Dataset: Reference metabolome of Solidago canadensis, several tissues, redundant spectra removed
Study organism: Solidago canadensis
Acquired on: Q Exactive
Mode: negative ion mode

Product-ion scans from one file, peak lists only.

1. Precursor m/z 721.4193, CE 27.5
[59.013,999], [60.016,11], [61.987,13], [71.013,53], [73.028,15], [85.029,33], [101.023,26], [113.024,18], [161.045,13], [191.056,25], [617.407,29], [635.416,28], [677.429,142], [678.432,31].

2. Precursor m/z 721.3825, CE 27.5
[59.013,999], [61.987,15], [71.013,44], [85.029,15], [89.023,54], [93.034,10], [101.023,21], [113.024,19], [119.035,16], [134.037,13], [177.020,13], [179.056,19], [185.022,14], [191.056,25], [192.043,16], [207.066,34], [255.235,10], [313.182,26], [453.305,23], [481.297,346], [482.300,56], [661.360,120], [662.361,29].

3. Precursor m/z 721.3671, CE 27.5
[59.013,999], [69.033,14], [71.013,202], [72.992,16], [73.028,33], [78.958,12], [81.033,12], [83.013,18], [85.028,54], [87.008,40], [89.023,162], [95.013,12], [97.029,30], [101.023,171], [113.024,73], [119.034,37], [125.024,52], [143.034,24], [161.045,39], [179.057,29], [191.056,29], [235.083,73], [253.093,13], [255.233,16], [263.202,461], [264.206,36], [287.079,20], [305.090,25], [397.136,632], [398.139,48], [415.147,207], [416.150,23], [601.411,19], [619.422,40], [661.343,15], [661.434,81].

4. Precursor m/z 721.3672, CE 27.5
[58.005,17], [59.013,311], [61.987,17], [71.013,277], [72.992,21], [73.028,44], [78.958,19], [81.033,15], [83.013,26], [85.029,60], [87.008,56], [89.023,240], [95.013,19], [97.029,52], [99.008,27], [101.024,227], [113.024,100], [119.034,70], [125.024,87], [143.034,38], [161.045,55], [179.055,49], [191.055,18], [209.118,16], [221.067,14], [235.083,114], [253.093,15], [263.202,638], [264.206,57], [287.078,31], [305.088,38], [397.136,999], [398.139,70], [415.147,330], [416.150,21], [661.347,26].

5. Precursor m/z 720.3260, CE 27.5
[59.013,19], [61.987,999], [191.072,11], [205.087,10], [329.176,48], [331.193,15], [332.196,21], [333.198,15], [347.187,18].

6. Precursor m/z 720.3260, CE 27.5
[59.013,17], [61.987,999], [331.192,16], [332.195,27], [333.198,19], [334.201,10].

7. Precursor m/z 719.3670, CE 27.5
[59.013,666], [61.987,31], [71.013,147], [72.992,13], [73.028,13], [83.013,12], [85.028,30], [87.008,13], [88.987,24], [89.023,117], [93.034,12], [97.029,11], [101.023,130], [113.024,54], [119.034,50], [127.076,33], [137.024,21], [141.092,13], [163.112,76], [191.056,20], [191.071,80], [195.030,30], [205.087,62], [207.103,180], [210.053,27], [225.077,38], [313.183,17], [331.192,234], [332.195,32], [349.203,35], [369.157,35], [387.167,999], [388.171,85], [483.276,16], [497.239,25], [719.367,682].

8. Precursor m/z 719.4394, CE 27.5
[69.033,25], [83.049,28], [99.044,189], [273.224,11], [301.167,21], [317.213,72], [335.223,24], [417.266,999], [418.269,106].

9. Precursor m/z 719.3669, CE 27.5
[59.013,703], [61.987,91], [71.013,178], [72.992,18], [73.028,15], [83.013,14], [85.029,51], [87.008,25], [89.023,149], [96.959,35], [101.024,119], [113.024,79], [119.034,60], [127.076,53], [134.037,18], [135.045,26], [161.024,14], [163.112,125], [179.035,17], [191.056,24], [191.071,53], [205.087,40], [207.103,189], [209.118,17], [313.181,23], [331.192,134], [349.202,32], [369.156,34], [387.167,999], [388.171,71], [439.323,19], [497.241,35], [562.171,41], [689.322,32], [689.826,16], [719.367,871].

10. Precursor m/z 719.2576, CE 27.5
[59.013,18], [71.013,24], [85.028,14], [96.959,14], [99.008,10], [101.023,16], [113.024,11], [117.034,15], [132.021,19], [133.029,328], [134.037,34], [135.045,489], [136.048,19], [161.024,999], [162.027,41], [179.035,292], [180.039,12], [263.151,17], [539.213,11], [557.225,433], [558.229,56], [719.257,394].

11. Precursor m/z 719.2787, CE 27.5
[85.028,58], [87.008,14], [93.034,34], [111.044,14], [127.039,17], [163.040,13], [173.045,18], [191.056,999], [192.059,36], [337.094,275], [338.097,27], [353.067,13], [527.121,23].

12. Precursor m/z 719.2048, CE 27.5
[59.013,77], [71.013,46], [85.028,60], [87.007,27], [89.023,83], [93.034,78], [96.959,26], [101.023,33], [119.034,28], [135.044,34], [173.045,27], [179.056,21], [191.056,563], [215.032,43], [266.058,36], [293.046,38], [294.055,54], [309.077,36], [335.057,40], [339.050,22], [341.110,210], [353.066,144], [354.070,29], [377.087,999], [378.089,71], [527.121,272], [528.121,39].

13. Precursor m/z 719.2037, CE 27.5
[59.013,59], [71.013,53], [85.028,16], [89.023,84], [101.024,28], [113.024,23], [119.034,26], [179.056,33], [191.056,65], [215.033,46], [341.110,198], [342.113,11], [353.069,19], [377.086,999], [378.090,85], [527.123,20].

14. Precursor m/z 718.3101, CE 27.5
[59.013,22], [61.987,999], [313.182,10], [330.180,12].

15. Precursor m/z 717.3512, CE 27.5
[59.013,559], [61.987,10], [71.013,118], [71.049,40], [72.992,12], [73.028,16], [78.958,10], [85.028,35], [87.008,10], [89.023,107], [96.959,30], [97.028,17], [99.007,10], [101.023,100], [113.024,55], [119.034,40], [123.081,68], [125.023,10], [127.075,16], [135.044,14], [163.112,71], [189.092,24], [191.055,28], [191.071,48], [205.087,50], [207.103,142], [208.106,11], [219.139,14], [329.177,139], [330.180,15], [347.187,66], [369.157,30], [387.167,999], [388.170,107], [497.241,15], [717.352,447].

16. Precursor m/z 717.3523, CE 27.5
[59.013,564], [61.987,52], [71.013,111], [71.049,50], [72.992,11], [73.028,12], [83.013,11], [85.028,31], [89.023,104], [95.013,11], [97.029,12], [101.023,86], [113.024,49], [119.034,36], [123.081,77], [127.076,30], [151.076,10], [163.112,73], [189.092,23], [191.071,50], [195.066,35], [205.087,46], [207.103,133], [219.139,10], [245.119,11], [289.218,15], [329.176,129], [330.180,15], [333.208,28], [347.187,61], [369.156,28], [387.167,999], [388.170,91], [495.260,12], [497.241,13], [717.351,400].

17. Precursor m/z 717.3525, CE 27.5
[58.005,10], [59.013,571], [60.016,11], [61.987,113], [71.013,127], [71.049,44], [72.992,14], [83.013,11], [85.028,25], [87.008,18], [89.023,108], [95.013,11], [97.028,12], [101.023,98], [113.024,55], [119.034,51], [123.081,72], [127.076,24], [163.040,10], [163.112,65], [189.091,24], [191.071,47], [205.087,41], [207.103,139], [289.219,24], [329.176,137], [330.181,16], [331.191,11], [333.207,53], [347.187,52], [369.156,32], [387.167,999], [388.170,103], [495.263,28], [497.241,15], [717.351,394].

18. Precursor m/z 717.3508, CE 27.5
[59.013,227], [71.013,29], [73.028,10], [85.028,14], [93.034,28], [101.023,13], [113.024,14], [133.029,30], [135.044,33], [147.081,13], [148.052,116], [161.025,11], [161.045,46], [163.076,61], [163.112,19], [173.045,86], [177.019,10], [179.035,27], [191.071,147], [205.087,110], [221.082,14], [331.192,999], [332.196,117], [349.203,89], [350.205,11], [353.088,15], [555.261,38].

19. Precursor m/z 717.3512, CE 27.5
[59.013,307], [61.987,20], [71.013,17], [101.024,10], [148.052,109], [161.045,12], [163.076,47], [191.071,189], [192.074,11], [205.087,132], [206.092,14], [221.082,29], [313.182,10], [331.192,999], [332.196,105], [349.203,77], [350.206,10].

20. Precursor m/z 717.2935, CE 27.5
[67.018,23], [71.013,18], [77.038,15], [87.008,28], [93.034,194], [95.049,35], [105.034,122], [107.050,19], [109.029,21], [111.044,53], [123.044,20], [133.029,999], [134.036,34], [135.044,338], [136.048,18], [137.024,17], [155.034,56], [161.024,60], [173.045,312], [177.019,375], [178.022,19], [179.035,290], [180.038,16], [191.056,109], [215.056,54], [309.223,62], [335.078,52], [337.218,34], [351.073,190], [352.077,18], [381.208,385], [382.212,50], [513.104,38], [555.261,617], [556.264,122], [717.293,35].

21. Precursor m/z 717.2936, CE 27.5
[59.013,14], [67.018,24], [71.013,24], [83.049,18], [85.028,22], [87.008,25], [89.039,13], [93.034,211], [95.049,28], [105.034,130], [109.029,23], [111.044,69], [123.044,16], [133.029,999], [134.033,31], [135.044,242], [137.024,47], [155.034,69], [161.024,87], [173.045,556], [174.049,17], [177.019,372], [179.035,205], [191.056,93], [215.056,29], [309.223,53], [335.078,74], [337.218,36], [351.073,111], [353.087,14], [381.208,398], [382.211,50], [513.106,42], [555.261,626], [556.264,112], [717.293,58].

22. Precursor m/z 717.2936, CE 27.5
[60.992,23], [67.018,58], [69.033,17], [71.013,24], [87.008,71], [93.034,431], [95.049,27], [105.034,99], [107.049,43], [109.028,73], [111.044,86], [123.045,27], [133.029,907], [134.037,122], [135.044,995], [136.048,45], [137.024,20], [150.031,16], [155.034,45], [161.024,107], [173.045,403], [177.019,343], [179.035,832], [180.038,38], [191.056,211], [215.056,130], [307.082,25], [335.078,76], [351.073,275], [352.076,21], [381.208,271], [382.211,27], [513.105,78], [555.261,999], [556.265,174], [717.292,130].

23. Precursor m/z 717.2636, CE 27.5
[60.992,10], [67.018,24], [71.013,11], [85.028,38], [87.008,47], [93.034,196], [111.044,33], [119.049,47], [145.029,13], [163.040,60], [173.045,61], [191.056,999], [192.059,37], [337.094,330], [338.097,28].

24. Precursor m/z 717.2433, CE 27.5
[59.013,999], [191.055,14], [277.219,18], [453.119,17], [457.188,16], [459.168,21], [467.138,22], [480.147,15], [481.109,36], [495.170,21], [496.139,132], [497.145,92], [498.156,31], [510.154,38], [511.163,98], [512.172,36], [513.178,46], [539.192,21], [544.159,53], [545.165,21], [567.190,100], [568.197,27], [570.179,16], [571.185,97], [572.187,22], [589.197,26], [597.204,29], [598.207,35], [599.217,317], [600.220,87], [602.169,20], [630.198,21], [631.206,19], [657.222,170], [658.222,42], [717.243,869].

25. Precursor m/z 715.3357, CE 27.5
[59.013,406], [71.013,25], [71.049,86], [73.028,11], [85.028,14], [101.023,17], [109.029,11], [113.024,14], [123.081,214], [148.052,304], [149.056,12], [161.045,26], [161.097,14], [163.076,154], [189.092,28], [191.071,146], [205.087,136], [219.139,21], [221.082,18], [231.139,15], [245.119,17], [263.129,10], [285.186,24], [303.197,28], [329.176,999], [330.180,94], [347.187,501], [348.191,47], [371.189,10].

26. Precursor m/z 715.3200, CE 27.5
[59.013,205], [71.013,34], [89.023,41], [101.024,26], [120.996,29], [121.050,19], [132.021,26], [133.029,42], [134.037,303], [135.044,12], [137.024,12], [149.060,136], [160.016,214], [161.021,11], [175.040,299], [176.043,17], [177.019,14], [179.035,16], [191.056,28], [193.050,322], [194.054,18], [282.076,29], [297.099,999], [298.102,68].

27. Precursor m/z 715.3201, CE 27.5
[59.013,534], [61.987,134], [71.013,369], [72.992,33], [73.028,76], [83.013,26], [85.028,77], [87.008,32], [89.023,456], [95.013,32], [97.029,195], [101.024,381], [113.024,171], [119.034,181], [119.049,43], [125.024,107], [127.076,60], [131.034,43], [143.034,63], [161.045,104], [163.039,47], [179.056,504], [189.128,162], [191.071,40], [205.087,102], [207.102,36], [221.067,112], [269.192,49], [283.171,39], [305.088,34], [313.182,774], [314.185,97], [323.098,47], [331.192,999], [332.196,98], [653.279,39].

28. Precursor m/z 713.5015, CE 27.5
[99.044,999], [100.048,27], [171.102,146], [277.218,167], [278.222,18], [295.228,770], [296.232,79], [417.266,217], [418.269,32].

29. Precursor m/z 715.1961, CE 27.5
[59.013,230], [69.033,39], [71.013,110], [73.028,10], [83.013,11], [85.028,21], [89.023,110], [95.013,14], [97.029,182], [101.024,53], [113.024,38], [119.034,35], [125.024,999], [126.027,26], [143.034,10], [161.045,15], [179.056,47], [203.056,25], [329.089,92], [341.110,227], [342.113,12].

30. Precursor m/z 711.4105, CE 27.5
[59.013,46], [78.958,280], [83.049,13], [96.969,35], [110.878,10], [125.096,12], [127.112,13], [145.061,10], [152.995,339], [153.999,12], [155.107,11], [163.112,12], [165.127,10], [171.006,50], [171.102,23], [201.113,284], [202.117,14], [209.118,314], [210.121,14], [225.112,13], [226.117,10], [227.129,29], [241.218,19], [255.233,999], [256.237,95], [363.121,11], [381.133,23], [437.160,19], [455.172,27], [473.178,10], [693.398,114], [694.407,25], [711.411,915].

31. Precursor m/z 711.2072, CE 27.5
[59.013,68], [71.013,28], [78.958,290], [79.956,13], [96.959,548], [96.969,245], [99.044,13], [101.023,20], [113.023,15], [133.029,13], [134.037,24], [135.045,22], [149.060,18], [151.003,19], [161.024,30], [179.035,16], [191.056,63], [199.040,15], [215.035,15], [227.035,13], [233.095,324], [242.023,49], [243.030,216], [244.034,17], [257.046,60], [270.017,48], [271.025,209], [272.029,23], [285.042,102], [286.048,41], [299.020,76], [300.027,37], [314.044,427], [315.050,116], [477.104,999], [478.108,125].

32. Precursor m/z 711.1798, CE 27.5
[83.049,12], [85.028,11], [93.034,41], [97.029,10], [111.044,22], [119.050,451], [120.053,14], [125.024,40], [155.034,24], [163.040,999], [164.043,49], [173.046,42], [191.056,161], [192.060,10], [202.123,10], [337.094,404], [338.098,35], [705.650,10].

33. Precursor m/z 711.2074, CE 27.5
[59.013,29], [71.013,10], [78.958,81], [96.959,87], [96.969,67], [135.045,12], [151.003,19], [161.024,23], [173.045,10], [179.035,10], [191.056,22], [199.040,16], [215.035,15], [227.036,21], [233.095,75], [242.022,34], [243.030,214], [244.033,16], [255.031,10], [257.046,65], [270.018,51], [271.025,231], [272.029,19], [285.041,122], [286.048,49], [299.021,60], [300.028,46], [314.044,447], [315.050,107], [477.105,999], [478.108,129].

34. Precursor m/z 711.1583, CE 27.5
[59.013,108], [61.987,106], [71.013,55], [85.029,25], [89.039,36], [93.034,24], [96.959,26], [97.029,31], [101.024,27], [117.034,103], [125.024,54], [132.021,50], [133.029,400], [134.037,999], [135.045,246], [137.024,42], [149.060,58], [160.016,115], [161.024,883], [162.027,49], [175.040,118], [178.027,37], [179.035,187], [191.056,40], [193.050,640], [194.054,26], [299.020,34], [365.088,38], [473.110,252], [474.112,27], [491.121,178], [541.138,34], [607.370,46], [625.378,24], [667.168,433], [668.172,86].

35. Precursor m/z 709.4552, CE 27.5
[59.013,999], [78.958,41], [152.995,51], [201.113,52], [209.118,59], [277.218,127], [278.222,13], [279.234,35], [473.181,45].

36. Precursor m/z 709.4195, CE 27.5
[55.018,26], [59.013,269], [61.987,46], [71.013,307], [72.992,26], [73.028,115], [83.013,52], [85.028,158], [87.008,41], [89.023,94], [93.034,68], [95.013,29], [96.959,57], [99.008,46], [101.023,263], [113.024,135], [119.035,38], [119.050,49], [123.044,52], [135.045,33], [137.024,26], [145.029,39], [153.055,56], [159.029,27], [161.024,27], [161.045,88], [163.039,41], [173.045,71], [179.034,27], [191.056,177], [487.340,32], [605.406,91], [649.396,999], [650.399,214], [667.391,66], [709.409,25].

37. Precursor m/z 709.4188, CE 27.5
[59.013,123], [61.987,69], [71.013,59], [72.992,13], [78.958,13], [85.028,36], [87.008,10], [93.033,22], [96.959,42], [101.024,33], [113.024,29], [119.049,18], [132.021,13], [133.029,13], [134.037,37], [135.045,13], [137.024,11], [160.016,55], [161.023,12], [163.040,12], [173.046,38], [175.040,88], [178.027,10], [187.076,15], [191.056,36], [193.050,36], [275.093,12], [276.098,11], [487.344,88], [488.347,16], [605.262,23], [649.397,999], [650.401,236], [665.285,25].

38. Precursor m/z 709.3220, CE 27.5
[57.033,612], [58.037,12], [59.013,999], [71.013,126], [73.028,33], [78.958,66], [83.013,28], [85.029,34], [89.023,107], [96.959,14], [96.969,44], [99.044,659], [100.048,22], [101.023,240], [113.024,63], [119.034,43], [125.024,229], [135.044,24], [143.034,50], [161.024,14], [161.045,39], [173.045,14], [179.036,23], [179.056,18], [191.056,50], [233.095,56], [331.177,46], [353.091,16], [371.208,13], [373.188,94], [389.219,31], [413.220,29], [431.230,107], [432.235,13], [475.219,565], [476.224,68].

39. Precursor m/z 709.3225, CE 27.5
[57.033,320], [59.013,999], [71.013,112], [73.028,43], [78.958,123], [83.013,22], [85.028,59], [87.008,13], [89.023,60], [93.034,15], [96.959,16], [96.969,93], [99.008,13], [99.044,351], [101.023,166], [113.023,55], [119.034,21], [125.024,129], [135.045,24], [143.035,32], [161.045,35], [173.045,17], [179.035,14], [179.056,17], [191.056,80], [227.166,23], [233.095,76], [331.179,28], [357.136,15], [371.208,22], [373.188,54], [389.218,43], [431.229,161], [432.234,22], [475.219,281], [476.224,29].

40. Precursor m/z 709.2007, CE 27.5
[59.013,15], [71.013,12], [85.028,48], [87.008,12], [93.034,33], [96.959,134], [119.050,10], [121.029,29], [127.039,13], [163.039,21], [173.045,19], [191.056,999], [192.059,43], [239.061,11], [249.062,14], [337.094,265], [338.098,21], [371.100,46], [709.202,11].
